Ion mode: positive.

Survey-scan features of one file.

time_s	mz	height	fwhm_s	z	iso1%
372	159.963	1.7e1	7	-	-
373	145.934	2.0e1	3	-	-
373	149.955	1.3e1	4	-	-
373	117.935	1.0e1	3	-	-
373	169.983	2.8e1	2	-	-
373	111.981	2.4e1	3	-	-
373	114.072	1.4e1	2	-	-
375	154.990	2.3e1	5	-	-
376	156.959	9.1e0	4	-	-
377	331.084	1.7e1	4	-	-
378	112.012	3.5e1	3	-	-
378	114.973	1.6e1	6	-	-
378	399.199	1.6e1	6	-	-
378	112.956	1.4e1	3	-	-
378	110.018	2.3e1	25	-	-
378	179.142	1.6e1	4	-	-
380	111.985	2.6e1	8	-	-
380	159.965	1.7e1	5	-	-
380	431.122	1.1e1	5	-	-
380	149.952	1.6e1	7	-	-
382	156.970	1.6e1	6	-	-
382	112.016	3.1e1	6	-	-
383	145.929	1.8e1	9	-	-
385	111.983	2.6e1	4	-	-
385	117.935	1.2e1	4	-	-
386	801.227	4.1e1	3	-	-
386	558.156	2.9e1	3	-	-
386	873.165	2.4e1	4	-	-
386	177.053	1.3e1	5	-	-
387	159.958	1.4e1	7	-	-
387	303.890	1.2e1	7	-	-
387	157.996	1.2e1	4	-	-
388	171.989	1.7e1	7	-	-
388	241.882	1.7e1	4	-	-
389	269.141	2.7e1	3	-	-
390	110.016	2.2e1	3	-	-
390	112.520	1.1e1	5	-	-
390	140.995	1.0e1	4	-	-
391	115.966	2.1e1	4	-	-
391	112.955	1.8e1	9	-	-
391	114.968	1.9e1	8	-	-
392	111.986	2.1e1	3	-	-
392	114.972	1.3e1	4	-	-
393	100.508	2.0e1	13	-	-
395	149.951	1.3e1	9	-	-
395	141.962	5.5e1	5	-	-
396	112.955	2.4e1	2	-	-
396	159.963	2.1e1	14	-	-
397	158.003	1.4e1	10	-	-
399	110.018	2.3e1	8	-	-
400	115.964	2.0e1	12	-	-
400	157.998	1.5e1	5	-	-
400	112.517	1.1e1	16	-	-
400	126.966	1.1e1	6	-	-
401	100.509	1.9e1	7	-	-
401	117.935	1.0e1	3	-	-
402	111.982	2.9e1	20	-	-
402	110.021	2.1e1	4	-	-
403	145.934	2.0e1	6	-	-
404	158.003	1.3e1	5	-	-
405	169.979	2.2e1	6	-	-
408	186.955	6.8e1	4	-	-
411	169.978	2.2e1	8	-	-
411	141.957	4.8e1	4	-	-
411	143.961	1.5e1	5	-	-
412	159.963	2.1e1	5	-	-
412	117.936	1.1e1	11	-	-
413	258.889	1.2e1	3	-	-
414	143.958	1.7e1	9	-	-
415	110.017	2.9e1	40	-	-
415	241.885	1.8e1	7	-	-
415	303.884	1.1e1	5	-	-
416	111.521	1.3e1	8	-	-
416	158.002	1.4e1	5	-	-
416	142.965	1.0e1	5	-	-
418	258.878	1.0e1	3	-	-
418	169.976	2.1e1	11	-	-
419	117.957	1.6e1	5	-	-
419	114.971	1.5e1	8	-	-
420	557.160	1.3e1	3	-	-
420	236.934	1.2e1	3	-	-
420	159.966	1.8e1	10	-	-
421	157.996	1.1e1	5	-	-
421	111.982	2.7e1	8	-	-
421	145.933	2.2e1	4	-	-
423	171.993	1.9e1	9	-	-
424	303.883	1.2e1	4	-	-
424	241.884	1.1e1	4	-	-
424	141.961	5.0e1	9	-	-
424	497.128	1.7e1	3	-	-
425	258.887	1.7e1	3	-	-
425	143.956	1.6e1	7	-	-
425	115.964	2.4e1	5	-	-
425	139.988	1.6e1	13	-	-
426	236.939	1.2e1	4	-	-
427	159.962	2.0e1	4	1	20
427	330.078	1.1e1	3	-	-
427	195.137	3.6e1	4	-	-
428	294.216	1.9e1	4	-	-
428	549.124	1.6e1	5	-	-
429	276.203	3.5e1	5	-	-
429	111.982	2.2e1	6	-	-
429	154.991	1.6e1	3	-	-
429	112.960	1.6e1	4	-	-
429	497.150	1.0e1	3	-	-
431	143.959	1.4e1	4	-	-
431	111.522	1.0e1	7	-	-
431	311.218	9.1e0	3	-	-
432	383.156	4.1e1	8	-	-
432	352.222	4.1e1	6	-	-
432	213.152	1.3e1	3	-	-
432	195.140	5.4e1	6	-	-
432	710.374	3.5e1	4	-	-
432	385.148	3.0e1	3	-	-
432	171.987	1.1e1	4	-	-
434	115.964	1.9e1	5	-	-
434	145.930	1.8e1	6	-	-
435	171.988	1.6e1	5	-	-
435	112.015	4.7e1	55	-	-
435	114.076	9.1e0	5	-	-
436	258.884	1.0e1	8	-	-
437	182.980	1.4e1	4	-	-
437	114.968	1.3e1	7	-	-
438	186.956	6.3e1	57	-	-
438	169.980	2.3e1	6	-	-
438	115.967	2.7e1	6	-	-
438	154.993	1.7e1	6	-	-
438	528.153	1.7e1	4	-	-
438	425.171	1.2e1	5	-	-
439	100.507	1.9e1	7	-	-
440	199.986	1.1e1	5	-	-
442	159.966	2.4e1	5	-	-
443	110.017	3.1e1	12	-	-
443	143.962	2.1e1	8	-	-
444	184.981	1.5e1	6	-	-
445	100.509	2.1e1	16	-	-
446	176.970	1.0e1	3	-	-
446	157.998	1.9e1	6	-	-
447	171.995	1.8e1	3	-	-
447	111.522	1.3e1	3	-	-
448	142.961	1.2e1	4	-	-
449	141.959	6.1e1	32	-	-
449	112.960	2.1e1	6	-	-
451	156.970	1.7e1	5	-	-
452	112.956	2.1e1	5	-	-
452	387.165	1.6e1	4	-	-
452	182.979	1.9e1	5	-	-
453	111.519	1.4e1	21	-	-
453	278.218	1.4e1	4	-	-
454	112.014	4.2e1	6	1	12
454	165.128	3.0e1	4	-	-
454	714.405	2.3e1	3	-	-
455	171.998	1.5e1	3	-	-
456	184.992	1.5e1	6	-	-
456	145.934	2.0e1	5	-	-
457	307.088	5.2e1	9	-	-
457	117.934	1.3e1	3	-	-
457	366.149	4.8e1	9	-	-
457	102.089	9.3e0	5	-	-
458	266.061	4.6e1	10	-	-
458	385.172	4.1e1	8	-	-
458	387.169	3.7e1	5	-	-
458	267.072	2.9e1	6	-	-
458	213.146	2.1e1	4	-	-
458	154.989	2.0e1	7	-	-
458	156.967	1.8e1	3	-	-
458	117.930	9.2e0	12	-	-
458	714.393	6.0e1	3	-	-
458	354.236	4.5e1	6	-	-
458	149.132	3.9e1	10	-	-
458	278.214	2.1e1	4	-	-
458	167.143	1.7e1	4	-	-
459	367.151	2.0e1	4	-	-
459	114.970	1.0e1	4	-	-
459	177.128	2.7e1	4	-	-
459	100.509	1.6e1	2	-	-
459	309.103	1.2e1	5	-	-
460	111.987	2.1e1	7	-	-
460	141.963	4.8e1	7	-	-
460	113.015	1.0e1	8	-	-
461	270.089	1.4e1	3	-	-
461	241.882	1.9e1	4	-	-
461	112.960	1.5e1	3	-	-
462	182.979	1.6e1	4	-	-
463	114.974	1.5e1	3	-	-
463	107.085	9.9e0	4	-	-
463	133.101	2.5e1	11	-	-
463	485.246	2.3e1	4	-	-
464	135.117	1.5e1	5	-	-
464	227.129	1.3e1	4	-	-
464	271.085	6.9e1	6	-	-
464	483.240	5.4e1	4	-	-
464	135.112	1.3e1	3	-	-
464	121.102	1.3e1	2	-	-
464	480.228	9.1e0	3	-	-
465	237.146	4.7e1	7	-	-
465	167.140	1.1e1	5	-	-
465	199.984	9.1e0	3	-	-
466	100.007	9.1e0	4	-	-
466	114.971	1.5e1	4	-	-
